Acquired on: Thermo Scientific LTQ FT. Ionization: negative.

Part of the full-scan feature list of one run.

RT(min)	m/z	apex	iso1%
42.86	1029.444	3.5e4	56
42.86	663.135	2.1e4	36
42.86	160.957	8.9e3	-
42.86	657.069	6.9e3	29
42.86	449.110	5.1e3	-
42.88	599.301	2.6e4	63
42.88	1153.607	8.4e3	61
42.91	1102.475	6.4e3	-
42.95	935.228	8.7e3	64
42.98	218.962	3.1e4	10
42.98	785.295	5.0e3	-
43.01	675.324	2.1e4	39
43.01	668.186	1.9e4	69
43.01	514.045	5.5e3	-
43.01	946.371	5.4e3	-
43.04	563.235	3.4e4	27
43.04	539.250	1.4e4	34
43.04	519.245	7.2e3	-
43.04	790.356	5.6e3	-
43.04	631.222	5.3e3	-
43.08	577.287	2.3e4	23
43.08	863.262	1.1e4	43
43.08	777.319	8.0e3	36
43.08	495.260	4.9e3	-
43.11	1025.444	1.3e4	39
43.11	1138.526	5.9e3	-
43.14	669.192	7.1e3	67
43.17	1029.439	2.7e4	48
43.17	611.140	6.3e3	-
43.17	1108.520	5.2e3	40
43.20	877.336	5.3e3	-
43.23	693.143	5.9e3	-
43.26	1454.946	2.8e4	141
43.26	617.127	1.6e4	30
43.26	663.133	1.6e4	-
43.26	709.138	1.4e4	-
43.26	631.121	9.1e3	-
43.26	271.061	7.7e3	-
43.26	1470.950	5.7e3	-
43.29	815.114	1.8e4	33
43.29	599.299	9.3e3	-
43.29	657.067	6.2e3	-
43.29	658.214	4.7e3	-
43.35	883.209	1.2e4	53
43.35	1073.350	7.4e3	77
43.39	628.347	7.0e3	-
43.39	676.149	6.6e3	-
43.42	636.166	3.6e4	31
43.42	795.090	4.8e3	-
43.45	507.025	2.8e4	27
43.45	333.061	2.6e4	-
43.45	631.297	1.4e4	34
43.45	1069.473	1.3e4	-
43.45	863.261	9.5e3	-
43.45	417.014	9.1e3	-
43.45	531.004	8.3e3	-
43.45	401.049	7.1e3	-
43.45	643.107	7.0e3	-
43.45	658.147	6.8e3	28
43.45	151.004	6.8e3	-
43.45	423.031	6.1e3	-
43.45	704.153	6.0e3	-
43.45	348.978	4.9e3	-
43.48	1454.612	1.5e4	208
43.48	529.007	1.2e4	-
43.48	309.038	8.6e3	-
43.48	821.193	6.1e3	-
43.48	1470.282	4.9e3	-
43.52	533.130	1.1e4	-
43.55	579.136	8.9e3	-
43.58	821.345	6.8e3	-
43.58	1119.560	5.2e3	-
43.61	875.330	4.4e4	38
43.61	943.318	6.3e3	-
43.65	1474.288	1.0e4	-
43.65	1474.624	9.2e3	-
43.65	1473.956	8.7e3	-
43.68	641.188	2.4e4	29
43.71	697.141	5.7e3	-
43.78	660.188	5.4e3	67
43.78	865.373	5.3e3	50
43.82	675.324	4.7e3	-
43.85	775.247	1.4e4	37
43.85	869.405	6.6e3	-
43.85	943.443	5.1e3	-
43.89	989.448	2.2e4	48
43.92	678.156	7.4e3	-
44.00	1122.538	9.2e3	64
44.11	719.352	8.2e3	46
44.14	577.288	2.4e4	26
44.14	1193.601	2.1e4	64
44.14	619.298	1.2e4	54
44.14	865.374	7.8e3	47
44.14	533.298	6.9e3	33
44.22	533.167	1.2e4	27
44.26	1166.528	7.9e3	71
44.26	1115.443	7.9e3	51
44.33	663.135	7.0e3	-
44.36	271.061	8.4e3	-
44.40	621.162	9.2e3	34
44.40	676.151	6.7e3	-
44.44	658.209	1.1e4	26
44.44	705.184	6.2e3	39
44.48	555.072	2.1e4	29
44.48	825.379	5.4e3	-
44.51	539.251	3.0e4	26
44.51	495.261	1.1e4	30
44.51	865.374	5.1e3	46
44.51	607.239	5.0e3	-
44.55	218.962	3.2e4	-
44.55	570.070	5.2e3	-
44.55	619.299	4.7e3	67
44.59	1193.602	8.5e3	79
44.59	162.954	5.6e3	-
44.63	160.957	8.2e3	-
44.67	935.229	3.9e4	51
44.67	467.110	7.4e3	-
44.67	1454.959	5.0e3	-
44.79	827.394	4.4e4	40
44.79	781.388	7.7e3	42
44.79	619.335	7.3e3	-
44.79	1097.450	6.5e3	60
44.79	895.383	4.7e3	52
44.83	1051.444	5.4e3	57
44.83	644.343	4.8e3	-
44.87	926.473	1.3e4	51
44.87	329.067	8.2e3	25
44.94	615.268	3.3e4	30
44.94	1183.420	9.0e3	60
44.94	571.278	6.9e3	-
44.98	1077.444	1.5e4	63
44.98	963.449	8.0e3	52
44.98	999.427	6.1e3	51
45.08	663.135	2.9e4	32
45.08	815.118	2.6e4	41
45.08	617.129	2.3e4	30
45.08	631.124	1.6e4	37
45.08	271.061	9.8e3	16
45.08	657.070	9.8e3	35
45.08	160.957	8.8e3	-
45.08	944.260	8.5e3	57
45.08	323.078	6.2e3	-
45.11	709.141	1.1e4	31
45.15	659.397	4.4e4	37
45.15	761.344	9.5e3	37
45.15	1011.246	9.0e3	44
45.15	1257.620	8.6e3	61
45.18	598.282	1.5e4	-
45.18	742.381	7.9e3	35
45.22	412.105	7.3e3	-
45.29	571.241	9.0e3	22
45.33	867.391	9.2e3	43
45.41	718.337	1.5e4	60
45.41	1391.675	1.3e4	65
45.41	861.228	7.1e3	52
45.49	1029.445	9.8e3	63
45.53	827.395	4.1e4	40
45.53	781.389	9.5e3	40
45.53	895.382	6.5e3	39
45.56	979.551	6.2e3	44
45.56	815.118	5.3e3	33
45.60	977.537	9.2e3	64
45.64	1051.445	1.8e4	51
45.64	616.293	1.1e4	32
45.64	467.110	8.0e3	-
45.64	717.300	5.8e3	41
45.64	1153.440	5.0e3	64
45.67	207.060	7.3e3	-
45.72	865.375	9.8e3	39
45.72	619.205	5.1e3	41
45.76	697.214	5.3e3	-
45.80	1137.446	5.9e3	70
45.88	644.344	6.2e3	35
45.88	472.145	5.8e3	21
45.93	1279.605	4.7e3	59
46.01	1259.637	9.1e3	67
46.01	597.163	6.1e3	37
46.05	761.342	8.5e3	45
46.09	1138.535	9.6e3	65
46.17	1115.446	1.2e4	57
46.25	659.295	6.3e3	37
46.25	1137.445	5.8e3	63
46.29	348.103	3.7e4	-
46.29	288.947	8.6e3	-
46.29	623.242	5.2e3	35
46.42	663.325	1.1e4	37
46.42	616.293	1.0e4	28
46.46	867.390	4.3e4	39
46.54	661.158	3.5e4	36
46.57	641.252	6.9e3	35
46.57	783.405	6.5e3	37
46.61	162.954	5.8e3	-
46.64	663.135	6.1e3	46
46.68	1193.603	9.0e3	67
46.68	271.061	6.7e3	15
46.68	619.299	5.9e3	64
46.72	625.195	3.5e4	32
46.76	1031.548	7.7e3	42
46.84	1019.549	5.7e3	48
46.88	1065.517	1.0e4	-
